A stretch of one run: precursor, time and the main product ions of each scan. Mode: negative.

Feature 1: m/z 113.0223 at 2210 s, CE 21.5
M/Z,rel_int (%)
59.0487,2
68.9942,100

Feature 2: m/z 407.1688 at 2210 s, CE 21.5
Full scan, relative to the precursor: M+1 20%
M/Z,rel_int (%)
68.9942,7
70.9086,13
112.9842,100
197.9889,3
222.9160,3
387.1864,3

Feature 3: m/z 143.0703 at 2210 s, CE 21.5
M/Z,rel_int (%)
61.9868,47
99.0436,80
113.9246,53
135.0184,28
143.0702,100

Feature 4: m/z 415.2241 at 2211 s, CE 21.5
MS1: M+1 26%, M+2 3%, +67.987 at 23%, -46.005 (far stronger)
M/Z,rel_int (%)
76.9983,56
77.9510,55
85.9495,53
102.0997,60
104.9738,51
112.9843,100
126.0714,60
134.0605,64

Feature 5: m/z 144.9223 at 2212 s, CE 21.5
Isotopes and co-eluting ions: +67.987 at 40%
M/Z,rel_int (%)
55.9260,4
83.0488,44
99.0801,34
99.9242,7
100.9321,39
101.0593,58
115.9194,100
127.0390,6

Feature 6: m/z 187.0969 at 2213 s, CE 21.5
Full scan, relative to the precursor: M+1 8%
M/Z,rel_int (%)
70.0531,4
70.0575,5
99.9244,3
115.9196,3
125.0958,50
126.0990,4
142.8970,11
143.0704,2
143.1062,2
143.8978,13
158.8919,18
159.8929,25
169.0865,2
187.0968,100

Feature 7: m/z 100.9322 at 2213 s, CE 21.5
M/Z,rel_int (%)
51.9675,3
100.9321,100

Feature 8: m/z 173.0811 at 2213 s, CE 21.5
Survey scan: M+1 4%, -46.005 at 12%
M/Z,rel_int (%)
59.0123,5
76.9573,4
78.9531,4
111.0436,2
111.0802,60
112.0842,2
112.9841,10
127.1114,3
129.0547,5
129.0906,5
145.0856,2
155.8863,4
156.8939,5
173.0810,100

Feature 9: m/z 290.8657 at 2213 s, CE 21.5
M/Z,rel_int (%)
87.9094,1
112.9843,2
164.8882,11
192.8281,1
212.7558,2
258.8474,3
258.8757,100
258.9040,3
290.8660,3

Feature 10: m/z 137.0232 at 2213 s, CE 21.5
M/Z,rel_int (%)
93.0332,97
93.0442,20
108.0201,20
137.0233,100

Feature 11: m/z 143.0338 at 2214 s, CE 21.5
M/Z,rel_int (%)
69.9492,35
71.0828,75
71.0877,100
71.0911,86
99.0435,66
143.0340,54

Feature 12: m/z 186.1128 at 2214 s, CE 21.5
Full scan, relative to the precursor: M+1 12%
M/Z,rel_int (%)
64.0226,2
97.0642,2
99.9241,2
112.9843,3
125.0959,60
142.8970,13
143.0706,1
158.8920,22
169.0860,3
186.1127,100

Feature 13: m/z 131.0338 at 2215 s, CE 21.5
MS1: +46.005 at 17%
M/Z,rel_int (%)
85.0644,39
87.0436,100
113.0231,13
113.9249,17
131.0336,39

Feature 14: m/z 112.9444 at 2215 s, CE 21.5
M/Z,rel_int (%)
59.0487,2
68.9942,100

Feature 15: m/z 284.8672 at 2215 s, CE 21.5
M/Z,rel_int (%)
59.0125,3
112.9842,12
158.8891,14
186.1771,2
252.8555,2
252.8770,100
284.8653,4

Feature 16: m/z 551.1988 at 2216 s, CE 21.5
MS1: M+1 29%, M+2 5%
M/Z,rel_int (%)
68.9942,11
112.9842,100

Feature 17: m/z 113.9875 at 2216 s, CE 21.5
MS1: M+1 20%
M/Z,rel_int (%)
57.0331,4
59.0487,5
68.9942,100
69.9976,87
113.9875,21

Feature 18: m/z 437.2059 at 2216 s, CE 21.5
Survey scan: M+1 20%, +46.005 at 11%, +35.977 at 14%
M/Z,rel_int (%)
68.9942,10
70.0936,3
112.9842,100

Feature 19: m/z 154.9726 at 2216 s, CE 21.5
M/Z,rel_int (%)
58.9899,11
60.9856,29
68.9942,18
70.9422,3
83.0487,1
101.0368,3
111.0438,3
111.0799,4
112.9842,100
154.9731,4

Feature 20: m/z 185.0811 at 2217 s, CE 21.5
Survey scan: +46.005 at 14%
M/Z,rel_int (%)
85.8764,3
86.9173,3
97.0646,5
113.0954,6
123.0804,9
125.0959,24
140.8987,68
141.0910,63
156.8937,100
167.0708,4
185.0813,54

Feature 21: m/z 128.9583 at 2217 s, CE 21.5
M/Z,rel_int (%)
52.9946,15
61.9867,25
85.0279,100
101.0228,53
118.1327,16

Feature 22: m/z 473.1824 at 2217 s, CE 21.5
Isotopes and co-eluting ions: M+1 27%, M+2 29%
M/Z,rel_int (%)
68.9941,10
71.0861,10
71.0904,8
71.0935,3
112.9842,100
131.0047,3

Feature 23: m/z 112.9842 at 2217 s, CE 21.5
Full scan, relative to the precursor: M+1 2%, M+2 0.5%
M/Z,rel_int (%)
59.0487,2
68.9942,100
112.9842,10

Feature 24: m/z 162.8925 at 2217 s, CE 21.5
M/Z,rel_int (%)
70.1002,5
70.1045,3
91.0207,1
118.9913,2
119.0490,4
162.8925,100

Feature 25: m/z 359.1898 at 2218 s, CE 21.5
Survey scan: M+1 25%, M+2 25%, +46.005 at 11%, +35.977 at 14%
M/Z,rel_int (%)
110.8850,25
112.9842,54
233.1656,100
295.1837,49

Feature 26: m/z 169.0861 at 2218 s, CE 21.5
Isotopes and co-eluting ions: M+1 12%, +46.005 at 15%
M/Z,rel_int (%)
68.8844,13
68.8885,56
69.0330,3
71.0487,10
81.0338,2
83.0488,4
97.0644,9
105.1035,2
123.0798,6
125.0594,9
125.0958,100
169.0861,49

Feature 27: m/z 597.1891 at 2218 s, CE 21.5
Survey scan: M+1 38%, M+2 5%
M/Z,rel_int (%)
74.9301,3
100.9322,17
112.9843,18
115.9193,46
158.9744,100
555.0965,3

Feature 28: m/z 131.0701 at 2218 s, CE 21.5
M/Z,rel_int (%)
85.0644,63
87.0436,100
106.1134,10
113.0233,17
131.0703,73

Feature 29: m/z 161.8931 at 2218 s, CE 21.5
M/Z,rel_int (%)
63.0883,3
71.0847,8
71.0894,7
71.0925,4
100.9244,3
109.0139,3
118.0282,3
119.0493,3
125.8720,6
161.8944,100

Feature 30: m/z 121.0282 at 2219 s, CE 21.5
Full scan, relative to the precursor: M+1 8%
M/Z,rel_int (%)
63.0979,2
63.3583,2
69.9606,18
86.6551,2
94.0284,6
98.7596,2
108.3497,2
121.0282,100

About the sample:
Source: Solanum lycopersicum
Mass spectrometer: Thermo Q Exactive Plus Orbitrap
Study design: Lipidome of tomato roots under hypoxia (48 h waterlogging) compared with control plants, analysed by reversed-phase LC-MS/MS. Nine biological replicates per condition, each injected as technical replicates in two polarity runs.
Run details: method: C30 reversed phase, negative mode; treatment: control (no waterlogging); strain: Moneymaker; material: roots; extract: isopropanol/chloroform/methanol lipid extraction
Dataset: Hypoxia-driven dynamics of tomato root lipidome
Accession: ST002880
